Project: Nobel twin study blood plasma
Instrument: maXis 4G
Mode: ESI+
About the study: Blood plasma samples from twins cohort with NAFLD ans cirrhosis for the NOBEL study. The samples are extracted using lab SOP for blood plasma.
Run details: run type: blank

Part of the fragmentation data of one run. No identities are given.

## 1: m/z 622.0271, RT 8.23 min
strong (>30%): 622.0292
medium (5-30%): 269.9350 558.0109 540.0056 267.9375 311.9451 184.0739 333.9465 248.9153 579.6460
weak (<5%): 212.9131 319.2469 355.0941 248.8892 588.9644 245.9344 265.9164 290.9377 554.1623 195.9263 270.0979 314.9428 371.9428 485.4032 321.2430 388.2632 168.9587 206.9777

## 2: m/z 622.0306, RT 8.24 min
strong (>30%): 622.0303
medium (5-30%): 477.9854 539.9956 246.9193
weak (<5%): 331.9595 415.9843 311.9495 332.9346 435.0787 541.0131 230.8904 530.8372 156.1020 418.9655 329.9640 567.7250 558.0195 584.9516 289.9453 564.3378 184.0679 482.5602 125.9893 191.9543 207.9603 319.2174 393.9679 267.9471

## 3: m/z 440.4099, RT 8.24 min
strong (>30%): 440.4111 140.0695 340.3175
medium (5-30%): 283.2650 387.3310 341.3141 80.9470 184.0709 305.8084 380.6920 285.2534 437.2037 191.0217 409.2744 124.9983 148.9742 328.0138 98.9820 85.0646 205.1244 357.2184 357.2672 397.7701 116.9494 186.9489 252.8137 361.9969 186.9285

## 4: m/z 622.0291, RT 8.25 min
strong (>30%): 622.0320
medium (5-30%): 325.2331 540.0143 393.9719 351.9606 436.7456 475.9933
weak (<5%): 309.9563 437.7083 414.9785 244.9252 249.9923 415.9694 558.0351 184.0718 477.9732 492.7189 104.1078 149.9501 457.9829 86.0950 180.9604 319.2335 441.1924 208.9616 262.2482 311.9675 603.1805

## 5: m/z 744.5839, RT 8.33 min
strong (>30%): 184.0735
medium (5-30%): 185.0712 124.9996 698.8915 311.1257 543.3662 627.5480
weak (<5%): 682.4505 81.0687 334.7144 563.9485 298.8466 601.4827 742.4819 145.1009 574.8439 240.9946 643.4712 333.1290

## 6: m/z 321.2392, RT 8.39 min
strong (>30%): 321.2434
medium (5-30%): 319.2237 80.9475 85.9618 319.1677 97.0718 233.8884 139.0411 227.0012 224.9064 158.9587 161.0335 262.0952 134.9149 239.7972 217.0505 230.9373 236.0589 195.1760
weak (<5%): 225.0858 243.0613 260.8392 165.2036 277.2139

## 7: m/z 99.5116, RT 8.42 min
strong (>30%): 88.0061 97.0080 89.0046
medium (5-30%): 78.9458

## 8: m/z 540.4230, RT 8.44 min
strong (>30%): 540.4287 340.3187 283.2635
medium (5-30%): 498.4907 507.5042 507.4721 285.2838 162.9504 464.7401 433.8763 503.2123 537.3412 538.8671 379.0526 151.1180 124.9981 407.0508 250.9685 342.2191 414.2000 419.8495 369.8524 104.1250 329.8928 227.7794 329.9581 320.9830 191.0339

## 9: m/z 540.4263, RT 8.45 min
strong (>30%): 540.4305 340.3198 283.2663
medium (5-30%): 123.1144 507.4975 538.3514 341.3204 113.1319 513.7638 451.1135 538.2852 287.9492 174.8777 510.4439 84.0675 244.9317 284.2815 491.3705 358.2403 442.4662 470.9343 259.0005 254.1637 340.9410 494.5841 538.4006 284.1773 300.2927

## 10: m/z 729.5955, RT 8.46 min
strong (>30%): 184.0722
medium (5-30%): 125.0002 184.0322 185.0757 726.5667 729.5960 337.2661 321.1003 127.1427 569.1635
weak (<5%): 460.1079 338.2877 471.2928 558.1641 648.8690 286.0065 418.8566 502.3193 399.7696 516.7314 542.4897 543.2122 725.6126 727.5685 191.0390 264.1218 727.5148 450.0654

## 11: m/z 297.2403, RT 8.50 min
strong (>30%): 139.0728 239.2081 148.9837 181.0864 257.2492 257.1466 163.1368 163.9523 213.0959 277.1596 284.1738 135.1143
medium (5-30%): 123.1211

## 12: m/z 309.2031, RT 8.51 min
strong (>30%): 309.2039
medium (5-30%): 282.0992 307.2088 147.0805 159.0162 255.2449 274.2735 119.0014 80.9484 230.1378 246.9603 267.9976 200.8565 124.0867 307.2608 282.9846 259.2260 272.1523 264.1503 178.8264 263.2108

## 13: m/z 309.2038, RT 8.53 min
strong (>30%): 309.2055
medium (5-30%): 113.0653 239.1628 137.0909 211.0648 109.0945 221.1492 137.0043 284.8874 80.9542 123.0445 141.1278 195.0591 149.0149 191.9612 271.9038 306.9686 234.8783 207.0152 267.1852

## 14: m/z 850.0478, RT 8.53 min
strong (>30%): 807.9955 184.0720 86.0948
medium (5-30%): 808.9869 675.3129 556.8180 573.4893 222.9385 391.7743 129.1009 349.1520 425.8727 449.9549 503.8795 783.5769 693.9936 805.5607 185.0855 254.9620 809.2502 478.3314 109.0996 154.0477 437.7164 626.3365 104.1084 202.9632 575.2739

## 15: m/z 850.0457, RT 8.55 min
strong (>30%): 808.0028 850.0495
medium (5-30%): 184.0669 809.0120 146.9834 221.1905 680.5631 466.7848 783.5607 587.0671 339.9396 202.9956 843.1886 386.2477 635.9615 710.2007 259.9992 516.0494 676.9844 86.0984 111.9731 230.1377 297.9636 356.8779 225.9354 319.9278 556.0382 792.5882

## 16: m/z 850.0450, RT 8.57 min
strong (>30%): 808.0034 184.0731 850.0464
medium (5-30%): 146.9812 809.0152 263.9500 335.0077 339.9414 847.5374 361.2098 196.1285 206.8913 246.9184 268.7513 483.1764 558.1262 293.9832 478.3292 493.2265 664.6486 406.8791 328.9774 176.8709 229.0754 845.4182 236.9628 521.9579 770.3692

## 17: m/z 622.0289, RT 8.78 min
strong (>30%): 622.0278
medium (5-30%): 540.0026 351.9729 558.0212 309.9534 246.9154 184.0714 288.9313
weak (<5%): 287.9449 413.9777 495.9951 291.9435 290.9115 349.9574 477.9941 440.2838 228.9099 425.1737 369.8079 248.9115 247.9298 269.9864 455.9818 245.2704 311.9159 124.9993 456.9999 411.1280

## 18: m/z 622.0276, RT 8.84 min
strong (>30%): 622.0311
medium (5-30%): 269.9352 619.4363 184.0711 311.9447 540.0150 244.9254 413.9818 455.9866 247.9296 274.9295 253.9225 266.9136 560.1371 415.9813 541.3064 163.0195 476.0249 398.1901 477.9860 351.9636 445.0241 212.9150 289.9413 137.1337
weak (<5%): 187.9810 558.0091 201.9734

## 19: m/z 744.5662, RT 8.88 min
strong (>30%): 184.0730
medium (5-30%): 124.9989
weak (<5%): 185.0779 742.5780 86.0947 533.7458

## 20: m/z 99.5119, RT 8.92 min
strong (>30%): 97.0088
medium (5-30%): 96.9352 88.0015 88.0207 98.0007 97.0594 97.0969

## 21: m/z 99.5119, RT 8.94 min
strong (>30%): 97.0076 88.0034 97.0271
medium (5-30%): 78.9961

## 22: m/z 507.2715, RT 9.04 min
strong (>30%): 507.2669 471.4447 431.2303 392.2657 409.2370 488.3179 184.0761 339.2562
medium (5-30%): 319.1035 322.0281 380.2698 453.2187 335.2488 265.1754 337.1902 449.3748 222.8983 225.1089 357.2290 418.1979 427.3150 454.2181 396.2026 400.2748 503.4701 359.1772 486.2821 163.0711

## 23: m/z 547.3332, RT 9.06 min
strong (>30%): 375.1731 487.2978 263.0469 319.1097 488.2999
medium (5-30%): 431.2356 376.1760 432.2375 509.2801 489.3047
weak (<5%): 393.1818 510.2755 264.0507

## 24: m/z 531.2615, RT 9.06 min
strong (>30%): 531.2624
medium (5-30%): 375.1748 487.3016 488.2974 319.1019 431.2413 263.0437 376.1313 451.3802
weak (<5%): 114.9497 251.9675 480.2914 431.2131 255.0635 283.1598 513.2157 322.2159 378.1814 277.2183 376.1753 460.8670 210.0863 184.0564 343.9386 470.0883 515.2444 525.7592 112.9549

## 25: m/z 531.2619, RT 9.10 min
strong (>30%): 531.2621 487.2948
medium (5-30%): 375.1732 431.2308 488.3120 319.1147 263.0451 516.2518 495.0908 488.2693 489.3129 156.0461 333.2838 362.2581 528.2893 153.0538 204.9388 251.0528
weak (<5%): 377.1764 413.1751 231.0728 513.0328 197.1041 478.3428 272.7162 496.8452 403.9695 517.2353

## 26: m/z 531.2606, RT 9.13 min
strong (>30%): 531.2588
medium (5-30%): 375.1781 487.2974 263.0470 488.3019 521.2668 319.1167 529.3543 489.3035 183.9270 281.1158
weak (<5%): 500.1910 520.0264 252.9866 502.3625 219.0897 369.2756 264.0529 437.7923 474.2628 203.0818 406.1076 442.4864 479.3417 229.9245 431.2129 376.1820 431.2428

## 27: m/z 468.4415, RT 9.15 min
strong (>30%): 468.4429
medium (5-30%): 311.2926 368.3573 328.3197 312.3045 83.0832 405.2452 300.8929 403.3012 369.3554
weak (<5%): 333.9311 172.0329 223.0549 258.0424 452.0697 121.0990 310.3161 337.7841 370.3564 373.2027 429.3190 301.0667 378.1640 361.2047 228.9054 424.0132 354.3367 394.8566

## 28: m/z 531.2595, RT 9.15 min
strong (>30%): 531.2611 487.3001
medium (5-30%): 376.1715 479.3274 375.1723 264.0545 491.2778 490.3041 501.1467 137.0571 173.9920 425.7872 213.1571 433.9429 488.2977 314.1685 485.4030 162.9462 210.9912 321.9270 319.2298 505.1327 136.9310 484.9163 473.2026 498.4816 460.8358 492.2632

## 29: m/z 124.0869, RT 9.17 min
strong (>30%): 124.0872
weak (<5%): 108.0775

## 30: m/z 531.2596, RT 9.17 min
strong (>30%): 531.2606 375.1777
medium (5-30%): 376.1754 263.0480 431.2322 295.2022 507.5203 515.2509 355.6876 487.2931 392.9951 340.1668 446.7253 448.8517 478.3101 340.2242 288.9583 183.2024 270.9339 120.0787 417.3732 516.4165 277.2193 476.0764 488.3101 312.1526 319.1048 469.9898

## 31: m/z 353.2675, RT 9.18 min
strong (>30%): 353.2686
medium (5-30%): 184.0738 331.3088 194.1890 239.2487 329.2692 127.0935 232.1467 309.9474 121.0311 295.0472 231.1318 231.1039 285.1947 157.1016 294.3191 295.1960 330.8553 349.3181 237.1415 97.1018 234.2250 171.9403 257.1847
weak (<5%): 258.8560 275.7805 219.0189 275.0991

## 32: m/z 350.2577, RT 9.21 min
strong (>30%): 350.2571
medium (5-30%): 231.1392 121.0328 112.0268 223.0486 331.2111 332.2225 149.0109 184.0744 130.9986
weak (<5%): 77.0060 313.2794 290.1111 265.2409 253.0921 109.0608 348.1539 343.2635 111.9498 252.1660 85.1004 257.2438 311.9746 119.0614 133.0576 167.0137 239.2225 231.1070

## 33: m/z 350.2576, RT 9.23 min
strong (>30%): 350.2593
medium (5-30%): 112.0277 231.1411 223.0464 184.0696 331.2841 313.2734 313.2025 209.0825 234.1948 331.2263 314.2855
weak (<5%): 131.0025 317.1643 249.0368 207.0718 95.0875 264.2677 332.2773 245.9419 253.2145 202.8582 181.9866 239.2270 236.2357 341.2387 296.1960 332.2277

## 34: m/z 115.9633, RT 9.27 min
strong (>30%): 115.9636
medium (5-30%): 92.9462

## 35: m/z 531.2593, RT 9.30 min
strong (>30%): 531.2599
medium (5-30%): 375.1776 319.1121 528.3802 305.2285 80.9464 288.0818 231.9148 480.3547 85.0974 431.2261 487.0186 439.1747 139.8899 361.2286 176.9737 449.1582 238.0492 487.3013 478.3261 134.9864 232.8346 263.0428 331.2191 233.8802 376.1736 232.9817 162.9100

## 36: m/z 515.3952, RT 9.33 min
strong (>30%): 350.2574 350.7573
medium (5-30%): 295.1933 313.2077 112.0273 351.2594 231.1423 131.0029 387.2336 515.3898 331.2125 313.2721 359.2697
weak (<5%): 240.1494 360.2651 388.2557 223.0492 137.1316 319.6554 350.9534 99.0213 157.0006 299.1914 146.9823 406.2512 370.7733 109.0818 140.9036

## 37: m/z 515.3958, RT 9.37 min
strong (>30%): 350.2577 350.7601
medium (5-30%): 351.2598 331.2166 515.3941 223.0486 313.2044 231.1420 295.1978 387.2426 112.0275 131.0023
weak (<5%): 359.2638 149.0131 351.7629

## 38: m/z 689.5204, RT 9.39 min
strong (>30%): 359.2439 354.2686 355.2700 313.2750 359.7484 353.2650 360.2451 405.2174 239.2371
medium (5-30%): 524.3795 525.3842 360.7426 361.2501 407.2136 461.2346 356.2739 526.3888 479.2488 331.2784 524.8884 85.1015 358.2400 241.0187 332.2888 109.0983 160.9919 387.2067 525.8945

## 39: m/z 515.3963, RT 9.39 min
strong (>30%): 350.2570 350.7597
medium (5-30%): 313.2025 387.2434 231.1441 331.2182 351.2609 295.1942 515.3943 149.0100 223.0480 112.0271
weak (<5%): 167.0230 131.0013 359.7602 352.2530 314.2137

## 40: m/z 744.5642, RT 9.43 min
strong (>30%): 184.0728
medium (5-30%): 744.5608 124.9977
weak (<5%): 185.0753 742.5645

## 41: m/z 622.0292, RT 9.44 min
strong (>30%): 622.0272
medium (5-30%): 540.0092 393.9656 227.9258 228.9710 331.9557
weak (<5%): 272.0134 311.9462 225.9303 164.9662 275.9671 193.1358 255.1620 371.9687 434.3779 245.8833 226.9080 286.8337 353.9637 125.9790 245.1099 401.0306 477.9904 245.9401 288.9266 309.9515 582.4672 252.9902

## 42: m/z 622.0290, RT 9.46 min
strong (>30%): 622.0316
medium (5-30%): 477.9894 229.9183 311.9573 540.0048
weak (<5%): 269.9358 245.9301 289.9428 558.0009 373.9623 287.9528 583.3837 618.4374 270.9225 349.1310 285.9491 289.1562 167.0693 593.6675 611.2672 185.0806 189.9364 212.8918 243.9338 147.9452 416.9212 288.9022 351.9601

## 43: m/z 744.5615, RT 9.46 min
strong (>30%): 184.0730
medium (5-30%): 744.5542 124.9992

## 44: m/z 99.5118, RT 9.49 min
strong (>30%): 97.0090 98.0009 88.0031 76.0169 94.0009

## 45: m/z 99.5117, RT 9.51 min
strong (>30%): 78.9981 97.0100 88.0022 76.0163 98.0057

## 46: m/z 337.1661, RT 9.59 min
strong (>30%): 337.1692
medium (5-30%): 335.1490 205.0156 335.1731 239.0561 158.9756 144.9938 241.0769 189.0017 168.9817 335.2214 265.0462 199.0021 211.0732 199.0255 224.0357 174.9985 186.9729 221.0650 263.1380 146.9935 152.9819 187.9841 201.0055 207.0766 74.9807 157.0123 191.0092

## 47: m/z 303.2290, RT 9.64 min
strong (>30%): 303.2308
medium (5-30%): 301.6950 173.0122 199.1685 215.9870 262.8891
weak (<5%): 251.0502 243.8395

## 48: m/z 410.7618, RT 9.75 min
strong (>30%): 343.1956 184.0705 362.2133 124.9983 361.2103
medium (5-30%): 337.1753 189.0063 181.0192 190.0068 213.0152 344.2074 340.2331 203.0201 249.1485 258.9516 327.7847 157.0338 163.0267 399.7695 86.0994 183.1151 258.0251 228.8913 331.2206 137.0274 138.9894 270.1429 244.0208

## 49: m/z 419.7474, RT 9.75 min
strong (>30%): 184.0722 361.1619 367.1914 86.0990 207.0735 359.1627 399.7847 402.7401 341.1765 225.0351 187.0392 155.9614
medium (5-30%): 142.9859 184.8913 236.2282 258.0860 269.0701 272.9876 166.0226 219.0573 262.2579 152.9982 184.9613 185.0345 238.0243 285.0957 156.9976 364.1833

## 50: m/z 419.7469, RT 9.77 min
strong (>30%): 184.0758 163.0134 86.0980 361.1645 362.1588 124.9985 181.0169 178.9938
medium (5-30%): 229.0363 157.0124 205.0138 363.1614 239.0469 359.1719 265.0520 321.2207 125.9949 213.0201 357.2357 220.0735 241.0396 207.0625 334.1817 339.2188 183.0320 152.0407 328.1484 358.1808

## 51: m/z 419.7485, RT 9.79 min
strong (>30%): 86.0967 362.1634 225.0423 184.0626 163.0143 203.0219 361.1833 358.1686 174.9882 184.9889 359.1782 193.0239 391.2315 170.9882 191.0326 410.9173 231.0406 403.7396 364.1581 197.0587 270.0858 213.0174 168.9983 399.2518 364.6886 154.9792 387.8487 223.0390
